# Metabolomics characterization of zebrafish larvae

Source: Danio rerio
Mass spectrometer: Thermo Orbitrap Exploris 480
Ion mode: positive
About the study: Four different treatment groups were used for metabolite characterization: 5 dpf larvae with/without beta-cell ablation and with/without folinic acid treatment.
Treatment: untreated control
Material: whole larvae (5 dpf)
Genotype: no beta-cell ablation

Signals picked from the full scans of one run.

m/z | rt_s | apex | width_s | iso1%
165.091 | 123 | 2.9e5 | 8 | 9
376.216 | 123 | 2.5e5 | 8 | 20
462.174 | 123 | 2.5e5 | 8 | 29
428.210 | 123 | 2.0e5 | 6 | 29
302.142 | 123 | 1.9e5 | 6 | -
376.252 | 123 | 1.8e5 | 6 | 21
316.121 | 123 | 1.5e5 | 6 | 17
394.262 | 123 | 1.1e5 | 6 | -
424.215 | 123 | 9.6e4 | 9 | 29
398.198 | 123 | 8.3e4 | 9 | 27
591.395 | 123 | 8.2e4 | 8 | -
358.278 | 123 | 7.3e4 | 7 | -
256.090 | 123 | 6.6e4 | 4 | -
278.142 | 123 | 3.6e5 | 6 | 12
330.246 | 123 | 3.5e5 | 6 | 17
378.231 | 123 | 2.9e5 | 9 | 19
380.247 | 123 | 2.1e5 | 6 | 18
318.137 | 123 | 1.7e5 | 6 | -
314.106 | 123 | 1.1e5 | 6 | -
290.142 | 123 | 9.6e4 | 6 | -
233.190 | 123 | 9.6e4 | 6 | -
344.262 | 123 | 9.1e4 | 6 | -
259.169 | 123 | 8.7e4 | 5 | -
590.388 | 123 | 7.4e4 | 11 | -
363.240 | 123 | 7.1e4 | 7 | -
172.072 | 124 | 4.3e5 | 6 | 7
466.176 | 124 | 3.2e5 | 6 | 24
274.011 | 124 | 1.4e5 | 6 | -
232.027 | 124 | 6.9e4 | 6 | -
342.172 | 124 | 6.7e4 | 7 | -
249.000 | 125 | 4.4e5 | 6 | 7
344.243 | 125 | 3.6e5 | 6 | 20
449.149 | 125 | 2.5e5 | 6 | 22
266.026 | 125 | 7.7e4 | 6 | -
276.126 | 125 | 4.6e5 | 6 | -
383.331 | 125 | 3.1e5 | 5 | 33
280.158 | 125 | 2.6e5 | 7 | 13
376.143 | 125 | 2.5e5 | 6 | 20
348.184 | 125 | 2.5e5 | 11 | 18
354.173 | 125 | 2.5e5 | 13 | 25
388.143 | 125 | 2.2e5 | 5 | 16
402.158 | 125 | 2.2e5 | 5 | 18
304.121 | 125 | 1.7e5 | 6 | -
470.257 | 125 | 1.3e5 | 8 | 25
372.184 | 125 | 1.1e5 | 14 | 28
169.043 | 125 | 1.1e5 | 6 | -
816.602 | 125 | 1.1e5 | 8 | 42
374.127 | 125 | 1.1e5 | 6 | -
446.179 | 125 | 1.1e5 | 9 | 28
393.170 | 125 | 8.6e4 | 6 | -
520.331 | 125 | 7.4e4 | 6 | -
278.151 | 125 | 7.2e4 | 4 | -
444.242 | 126 | 2.1e5 | 8 | 22
266.142 | 126 | 1.2e5 | 6 | -
415.321 | 126 | 9.6e4 | 7 | 34
362.127 | 126 | 8.1e4 | 6 | -
225.091 | 126 | 8.1e4 | 5 | -
274.111 | 126 | 7.7e4 | 6 | -
442.226 | 126 | 7.1e4 | 15 | -
451.165 | 127 | 3.6e5 | 6 | 23
346.168 | 127 | 3.3e5 | 7 | 18
374.200 | 127 | 2.4e5 | 8 | 21
548.325 | 127 | 2.2e5 | 8 | 35
264.127 | 127 | 2.1e5 | 7 | -
362.200 | 127 | 1.8e5 | 9 | 21
334.169 | 127 | 1.7e5 | 6 | -
366.231 | 127 | 1.6e5 | 7 | 20
253.086 | 127 | 1.6e5 | 5 | -
476.231 | 127 | 1.5e5 | 7 | 27
466.120 | 127 | 1.0e5 | 6 | -
430.262 | 127 | 9.5e4 | 6 | -
288.199 | 127 | 9.3e4 | 6 | -
468.191 | 127 | 9.2e4 | 6 | -
342.154 | 127 | 8.2e4 | 15 | 32
274.184 | 128 | 1.1e5 | 7 | -
350.200 | 130 | 4.5e5 | 11 | 16
322.168 | 130 | 3.5e5 | 7 | 17
352.215 | 130 | 2.6e5 | 8 | -
392.186 | 130 | 2.3e5 | 8 | 23
250.111 | 130 | 2.3e5 | 8 | 17
312.217 | 130 | 2.0e5 | 7 | 20
253.122 | 130 | 1.2e5 | 5 | -
330.136 | 130 | 1.2e5 | 10 | -
252.126 | 130 | 1.1e5 | 5 | -
592.398 | 130 | 9.6e4 | 5 | 37
370.259 | 130 | 9.4e4 | 13 | -
397.141 | 130 | 7.6e4 | 5 | -
375.159 | 130 | 6.9e4 | 6 | -
430.380 | 130 | 6.9e5 | 6 | 36
386.163 | 130 | 6.9e5 | 6 | 20
359.164 | 130 | 6.7e5 | 6 | 28
260.168 | 130 | 4.7e5 | 6 | -
320.153 | 130 | 3.4e5 | 6 | 18
610.432 | 130 | 1.8e5 | 6 | 43
284.122 | 130 | 1.8e5 | 8 | -
606.413 | 130 | 1.1e5 | 6 | 63
370.146 | 130 | 9.4e4 | 6 | -
340.194 | 130 | 9.2e4 | 8 | -
323.143 | 130 | 8.9e4 | 6 | -
384.149 | 130 | 7.2e4 | 6 | -
429.373 | 131 | 4.1e5 | 6 | -
341.154 | 131 | 2.4e5 | 7 | -
381.146 | 131 | 9.1e4 | 6 | 31
306.173 | 132 | 4.9e5 | 7 | 13
426.195 | 132 | 1.7e5 | 6 | -
360.274 | 132 | 8.7e4 | 6 | -
327.253 | 132 | 6.9e4 | 8 | -
624.447 | 132 | 4.6e5 | 6 | 41
272.222 | 132 | 4.1e5 | 7 | -
338.200 | 132 | 2.1e5 | 8 | -
335.220 | 132 | 2.0e5 | 5 | -
499.353 | 132 | 1.8e5 | 6 | 49
596.416 | 132 | 1.8e5 | 6 | 38
597.488 | 132 | 1.2e5 | 8 | -
358.295 | 132 | 1.1e5 | 6 | -
414.285 | 132 | 9.7e4 | 8 | -
349.200 | 132 | 9.3e4 | 12 | -
346.132 | 132 | 8.7e4 | 17 | -
236.165 | 132 | 8.2e4 | 6 | -
261.172 | 132 | 7.3e4 | 6 | -
308.153 | 132 | 6.8e4 | 8 | -
367.284 | 133 | 5.9e5 | 5 | 25
336.184 | 133 | 3.7e5 | 6 | 19
786.528 | 133 | 2.2e5 | 8 | 66
349.274 | 133 | 1.6e5 | 5 | -
372.147 | 133 | 1.4e5 | 5 | -
299.162 | 133 | 1.3e5 | 5 | -
372.275 | 133 | 9.7e4 | 12 | -
344.279 | 133 | 9.6e4 | 8 | -
326.196 | 134 | 6.6e5 | 5 | 21
313.238 | 134 | 5.7e5 | 8 | 17
328.212 | 134 | 3.9e5 | 10 | 18
318.173 | 134 | 2.8e5 | 6 | -
812.544 | 134 | 2.7e5 | 8 | 47
277.216 | 134 | 1.9e5 | 16 | 25
449.349 | 134 | 1.2e5 | 8 | -
538.244 | 134 | 1.2e5 | 5 | -
623.504 | 134 | 1.0e5 | 10 | 57
314.132 | 134 | 7.7e4 | 5 | -
116.071 | 134 | 7.1e4 | 74 | -
130.905 | 134 | 6.5e4 | 42 | -
407.302 | 134 | 5.2e5 | 7 | 26
281.211 | 134 | 2.8e5 | 8 | -
398.241 | 134 | 2.4e5 | 6 | -
621.400 | 134 | 1.1e5 | 7 | -
299.222 | 134 | 1.0e5 | 9 | -
473.337 | 134 | 9.6e4 | 4 | -
249.221 | 134 | 8.1e4 | 6 | -
434.312 | 134 | 6.9e4 | 3 | -
315.196 | 134 | 6.8e4 | 5 | -
640.442 | 134 | 6.6e4 | 10 | -
387.139 | 135 | 6.9e5 | 7 | 23
555.297 | 135 | 5.6e5 | 7 | -
475.339 | 135 | 4.5e5 | 7 | -
557.287 | 135 | 3.5e5 | 5 | 30
342.227 | 135 | 3.4e5 | 7 | 25
564.321 | 135 | 3.1e5 | 5 | 26
751.510 | 135 | 3.0e5 | 5 | 50
329.153 | 135 | 2.9e5 | 7 | 28
539.277 | 135 | 2.6e5 | 4 | 45
406.205 | 135 | 2.3e5 | 7 | 27
381.315 | 135 | 1.8e5 | 6 | 41
358.222 | 135 | 1.7e5 | 10 | -
574.314 | 135 | 1.7e5 | 7 | -
452.373 | 135 | 1.4e5 | 5 | -
209.096 | 135 | 1.3e5 | 5 | -
444.297 | 135 | 1.1e5 | 4 | -
458.311 | 135 | 1.1e5 | 7 | -
532.331 | 135 | 1.1e5 | 4 | -
291.232 | 135 | 1.1e5 | 5 | -
325.237 | 135 | 1.1e5 | 12 | -
392.254 | 135 | 1.0e5 | 7 | -
484.399 | 135 | 1.0e5 | 5 | -
341.196 | 135 | 8.9e4 | 18 | -
301.217 | 135 | 7.9e4 | 9 | -
231.211 | 135 | 7.7e4 | 5 | -
296.153 | 135 | 7.4e4 | 4 | -
479.282 | 135 | 7.2e4 | 3 | -
565.360 | 135 | 7.2e4 | 5 | -
497.293 | 136 | 5.7e5 | 5 | 34
453.357 | 136 | 2.6e5 | 6 | 34
283.190 | 136 | 2.3e5 | 11 | -
193.101 | 136 | 1.8e5 | 5 | -
317.211 | 136 | 1.6e5 | 7 | -
237.112 | 136 | 1.5e5 | 7 | -
328.248 | 136 | 1.5e5 | 7 | -
149.060 | 136 | 1.1e5 | 7 | -
239.201 | 136 | 9.7e4 | 11 | -
416.301 | 136 | 8.2e4 | 7 | -
253.195 | 136 | 6.7e4 | 4 | -
809.544 | 136 | 6.5e4 | 6 | -
506.192 | 137 | 3.2e5 | 7 | 32
390.195 | 137 | 1.9e5 | 7 | -
300.217 | 137 | 1.6e5 | 7 | -
255.196 | 137 | 1.4e5 | 11 | -
283.227 | 137 | 1.1e5 | 7 | -
622.405 | 137 | 1.0e5 | 7 | -
229.079 | 137 | 9.6e4 | 5 | -
313.158 | 137 | 9.4e4 | 5 | -
263.201 | 137 | 9.0e4 | 7 | -
137.587 | 137 | 8.9e4 | 5 | -
223.112 | 137 | 8.6e4 | 9 | -
247.169 | 137 | 7.9e4 | 7 | -
356.243 | 137 | 7.7e4 | 12 | -
314.232 | 137 | 7.7e4 | 7 | -
305.248 | 137 | 6.4e4 | 6 | -
269.086 | 137 | 2.5e5 | 7 | -
564.356 | 137 | 2.4e5 | 7 | -
293.175 | 137 | 2.0e5 | 12 | -
279.196 | 137 | 1.9e5 | 12 | -
389.112 | 137 | 1.9e5 | 7 | 35
556.300 | 137 | 1.9e5 | 7 | -
222.103 | 137 | 1.6e5 | 7 | -
452.322 | 137 | 1.4e5 | 7 | 48
427.353 | 137 | 1.3e5 | 5 | -
476.342 | 137 | 1.3e5 | 7 | -
309.170 | 137 | 1.1e5 | 18 | -
294.137 | 137 | 1.0e5 | 11 | -
286.238 | 137 | 1.0e5 | 14 | -
358.259 | 137 | 9.3e4 | 8 | -
339.217 | 137 | 8.4e4 | 12 | -
337.199 | 137 | 8.2e4 | 8 | -
436.146 | 137 | 8.1e4 | 5 | -
337.237 | 137 | 7.8e4 | 8 | -
236.128 | 137 | 7.7e4 | 4 | -
274.084 | 138 | 1.9e5 | 5 | -
201.033 | 138 | 1.5e5 | 5 | -
257.057 | 138 | 1.5e5 | 5 | -
277.128 | 138 | 7.3e4 | 5 | -
149.023 | 138 | 6.7e4 | 15 | -
432.237 | 139 | 6.8e5 | 5 | 25
369.163 | 139 | 6.0e5 | 7 | 30
344.243 | 139 | 4.4e5 | 12 | 23
372.128 | 139 | 4.3e5 | 7 | 29
294.206 | 139 | 3.2e5 | 7 | -
297.243 | 139 | 3.1e5 | 9 | 32
313.201 | 139 | 3.0e5 | 7 | -
269.175 | 139 | 2.4e5 | 14 | -
187.126 | 139 | 2.3e5 | 9 | -
302.150 | 139 | 2.3e5 | 6 | -
258.170 | 139 | 1.9e5 | 12 | -
265.180 | 139 | 1.7e5 | 11 | -
307.190 | 139 | 1.7e5 | 12 | -
345.185 | 139 | 1.7e5 | 8 | -
97.835 | 139 | 1.7e5 | 3 | -
232.170 | 139 | 1.5e5 | 7 | -
314.196 | 139 | 1.4e5 | 7 | -
232.137 | 139 | 1.4e5 | 9 | -
286.201 | 139 | 1.4e5 | 9 | -
460.270 | 139 | 1.3e5 | 5 | -
323.185 | 139 | 1.3e5 | 13 | -
281.138 | 139 | 1.2e5 | 9 | -
330.228 | 139 | 1.2e5 | 16 | -
249.149 | 139 | 1.1e5 | 19 | -
297.206 | 139 | 1.1e5 | 12 | -
324.184 | 139 | 1.0e5 | 14 | -
502.338 | 139 | 9.9e4 | 5 | -
221.190 | 139 | 9.9e4 | 9 | -
344.207 | 139 | 9.8e4 | 12 | -
298.201 | 139 | 9.3e4 | 11 | -
399.251 | 139 | 8.6e4 | 5 | -
473.266 | 139 | 8.2e4 | 5 | -
317.026 | 139 | 8.1e4 | 5 | -
298.165 | 139 | 7.3e4 | 4 | -
343.169 | 139 | 6.8e4 | 7 | -
775.652 | 139 | 6.2e5 | 12 | -
295.191 | 139 | 5.2e5 | 15 | 24
250.180 | 139 | 4.3e5 | 7 | 19
277.180 | 139 | 3.7e5 | 12 | -
267.159 | 139 | 3.3e5 | 14 | -
253.180 | 139 | 3.1e5 | 12 | -
288.217 | 139 | 3.1e5 | 7 | -
256.227 | 139 | 3.0e5 | 7 | -
339.253 | 139 | 3.0e5 | 9 | -
272.185 | 139 | 2.5e5 | 7 | -
249.185 | 139 | 2.3e5 | 9 | -
268.199 | 139 | 2.2e5 | 7 | -
221.117 | 139 | 2.2e5 | 11 | -
239.082 | 139 | 2.1e5 | 4 | -
235.169 | 139 | 2.0e5 | 9 | -
209.117 | 139 | 2.0e5 | 14 | -
251.164 | 139 | 2.0e5 | 14 | -
174.128 | 139 | 1.9e5 | 270 | -
237.185 | 139 | 1.9e5 | 11 | -
311.222 | 139 | 1.9e5 | 14 | -
299.185 | 139 | 1.9e5 | 12 | -
251.201 | 139 | 1.9e5 | 20 | -
334.053 | 139 | 1.8e5 | 8 | -
366.249 | 139 | 1.7e5 | 4 | 40
165.078 | 139 | 1.7e5 | 6 | -
300.180 | 139 | 1.6e5 | 9 | -
293.211 | 139 | 1.6e5 | 16 | -
327.217 | 139 | 1.5e5 | 22 | -
256.154 | 139 | 1.5e5 | 7 | -
241.180 | 139 | 1.4e5 | 9 | -
510.249 | 139 | 1.4e5 | 7 | -
330.181 | 139 | 1.3e5 | 3 | -
758.626 | 139 | 1.3e5 | 9 | -
357.049 | 139 | 1.3e5 | 6 | -
265.216 | 139 | 1.2e5 | 10 | -
270.170 | 139 | 1.2e5 | 9 | -
159.117 | 139 | 1.2e5 | 11 | -
308.207 | 139 | 1.2e5 | 7 | -
316.248 | 139 | 1.1e5 | 10 | -
258.206 | 139 | 1.1e5 | 9 | -
326.232 | 139 | 1.1e5 | 9 | -
323.222 | 139 | 9.9e4 | 9 | -
310.201 | 139 | 9.6e4 | 8 | -
321.242 | 139 | 9.5e4 | 17 | -
382.244 | 139 | 8.7e4 | 4 | -
316.111 | 139 | 8.7e4 | 3 | -
333.206 | 139 | 8.5e4 | 6 | -
321.206 | 139 | 8.3e4 | 8 | -
225.112 | 139 | 8.0e4 | 9 | -
326.205 | 139 | 7.8e4 | 6 | -
149.132 | 139 | 7.7e4 | 6 | -
340.212 | 139 | 7.7e4 | 5 | -
233.154 | 139 | 7.6e4 | 5 | -
353.269 | 139 | 7.1e4 | 5 | -
291.159 | 139 | 6.4e4 | 7 | -
294.228 | 140 | 5.2e5 | 7 | -
271.101 | 140 | 4.2e5 | 6 | -
426.306 | 140 | 3.0e5 | 6 | -
225.196 | 140 | 2.1e5 | 7 | -
158.154 | 140 | 1.6e5 | 7 | -
331.131 | 140 | 1.5e5 | 6 | -
418.235 | 140 | 1.4e5 | 5 | -
315.253 | 140 | 9.8e4 | 10 | -
225.185 | 140 | 9.5e4 | 7 | -
284.186 | 140 | 8.7e4 | 14 | -
178.036 | 140 | 8.6e4 | 4 | -
287.139 | 140 | 7.5e4 | 4 | -
374.217 | 140 | 7.4e4 | 14 | -
432.253 | 141 | 1.8e5 | 5 | -
277.201 | 141 | 3.0e5 | 6 | -
852.518 | 141 | 2.6e5 | 7 | 55
327.135 | 141 | 1.4e5 | 6 | -
240.196 | 141 | 1.2e5 | 9 | -
244.191 | 141 | 1.1e5 | 10 | -
239.139 | 141 | 1.1e5 | 7 | -
203.179 | 141 | 9.4e4 | 8 | -
324.274 | 141 | 9.1e4 | 3 | -
330.191 | 141 | 8.7e4 | 14 | -
219.174 | 141 | 8.2e4 | 9 | -
324.202 | 141 | 7.7e4 | 4 | -
247.144 | 141 | 7.1e4 | 3 | -
854.495 | 142 | 6.8e5 | 7 | 53
368.264 | 142 | 6.5e5 | 5 | 20
279.232 | 142 | 5.8e5 | 7 | 20
171.138 | 142 | 5.5e5 | 7 | -
583.602 | 142 | 4.5e5 | 11 | -
255.159 | 142 | 4.2e5 | 7 | -
311.178 | 142 | 4.1e5 | 5 | 34
270.243 | 142 | 3.6e5 | 7 | 19
211.169 | 142 | 3.4e5 | 7 | -
97.836 | 142 | 3.3e5 | 6 | -
173.154 | 142 | 3.3e5 | 5 | -
294.264 | 142 | 3.2e5 | 5 | -
193.159 | 142 | 3.0e5 | 7 | -
242.211 | 142 | 2.9e5 | 6 | -
271.190 | 142 | 2.8e5 | 12 | -
383.279 | 142 | 2.7e5 | 6 | -
291.195 | 142 | 2.7e5 | 7 | -
312.253 | 142 | 2.5e5 | 9 | -
582.599 | 142 | 2.4e5 | 9 | -
253.155 | 142 | 2.2e5 | 7 | -
195.138 | 142 | 1.9e5 | 18 | -
253.144 | 142 | 1.9e5 | 12 | -
292.121 | 142 | 1.9e5 | 5 | -
193.122 | 142 | 1.8e5 | 10 | -
239.128 | 142 | 1.8e5 | 9 | -
310.238 | 142 | 1.8e5 | 8 | -
212.118 | 142 | 1.7e5 | 5 | -
351.238 | 142 | 1.7e5 | 5 | -
97.947 | 142 | 1.7e5 | 7 | -
332.235 | 142 | 1.6e5 | 7 | -
370.122 | 142 | 1.6e5 | 5 | -
338.163 | 142 | 1.6e5 | 5 | -
279.159 | 142 | 1.5e5 | 14 | -
759.629 | 142 | 1.5e5 | 12 | -
191.179 | 142 | 1.5e5 | 7 | -
261.221 | 142 | 1.4e5 | 7 | -
123.080 | 142 | 1.3e5 | 11 | -
265.143 | 142 | 1.2e5 | 13 | -
803.677 | 142 | 1.1e5 | 11 | -
341.316 | 142 | 1.1e5 | 8 | -
546.364 | 142 | 1.0e5 | 4 | -
612.628 | 142 | 9.4e4 | 13 | -
307.248 | 142 | 9.2e4 | 7 | -
251.128 | 142 | 9.1e4 | 12 | -
257.138 | 142 | 8.9e4 | 7 | -
581.595 | 142 | 8.9e4 | 9 | -
229.180 | 142 | 8.0e4 | 3 | -
354.249 | 142 | 7.9e4 | 4 | -
251.237 | 142 | 7.2e4 | 3 | -
332.171 | 142 | 7.2e4 | 5 | -
353.232 | 142 | 6.8e4 | 9 | -
330.058 | 143 | 6.4e5 | 5 | 14
294.243 | 143 | 6.0e5 | 7 | 20
308.280 | 143 | 3.9e5 | 7 | 18
